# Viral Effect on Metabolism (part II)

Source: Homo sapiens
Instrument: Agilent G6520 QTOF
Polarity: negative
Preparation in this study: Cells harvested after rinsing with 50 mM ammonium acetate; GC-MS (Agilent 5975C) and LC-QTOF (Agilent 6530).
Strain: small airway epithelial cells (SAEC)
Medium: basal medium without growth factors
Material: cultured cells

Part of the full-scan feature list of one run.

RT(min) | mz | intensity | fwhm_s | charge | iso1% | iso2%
9.42 | 448.073 | 1.1e3 | 10 | - | - | -
9.42 | 233.058 | 1.1e3 | 31 | - | - | -
9.44 | 280.980 | 2.1e3 | 59 | - | - | -
9.44 | 731.235 | 1.5e3 | 61 | - | - | -
9.44 | 702.991 | 1.2e3 | 31 | - | - | -
9.44 | 436.941 | 1.1e3 | 76 | - | - | -
9.44 | 391.124 | 1.1e3 | 26 | - | - | -
9.46 | 437.004 | 1.7e3 | 65 | - | - | -
9.46 | 423.082 | 1.5e3 | 29 | - | - | -
9.46 | 428.940 | 1.3e3 | 35 | - | - | -
9.46 | 255.107 | 1.3e3 | 31 | - | - | -
9.47 | 550.864 | 1.2e3 | 16 | - | - | -
9.47 | 236.069 | 1.2e3 | 10 | - | - | -
9.49 | 490.905 | 1.9e3 | 53 | - | - | -
9.49 | 491.143 | 1.4e3 | 48 | - | - | -
9.49 | 322.079 | 1.4e3 | 39 | - | - | -
9.49 | 931.361 | 1.4e3 | 90 | - | - | -
9.49 | 255.106 | 1.1e3 | 25 | - | - | -
9.49 | 189.044 | 1.1e3 | 9 | - | - | -
9.51 | 706.993 | 1.3e3 | 263 | - | - | -
9.51 | 905.114 | 1.3e3 | 41 | - | - | -
9.52 | 787.198 | 1.7e3 | 54 | - | - | -
9.52 | 847.154 | 1.5e3 | 60 | - | - | -
9.52 | 787.967 | 1.3e3 | 69 | - | - | -
9.52 | 494.901 | 1.2e3 | 25 | - | - | -
9.52 | 233.001 | 1.1e3 | 27 | - | - | -
9.52 | 390.823 | 1.1e3 | 31 | - | - | -
9.54 | 209.078 | 3.2e3 | 49 | - | - | -
9.54 | 584.841 | 2.7e3 | 47 | - | - | -
9.54 | 492.904 | 2.4e3 | 83 | - | - | -
9.54 | 585.076 | 1.9e3 | 46 | - | - | -
9.54 | 994.081 | 1.6e3 | 78 | - | - | -
9.54 | 211.072 | 1.5e3 | 36 | - | - | -
9.54 | 645.027 | 1.2e3 | 42 | - | - | -
9.56 | 527.123 | 3.2e3 | 43 | - | - | -
9.56 | 789.195 | 1.6e3 | 55 | - | - | -
9.56 | 473.921 | 1.4e3 | 42 | - | - | -
9.56 | 1162.963 | 1.3e3 | 59 | - | - | -
9.56 | 378.982 | 1.1e3 | 34 | - | - | -
9.57 | 529.117 | 2.4e3 | 50 | - | - | -
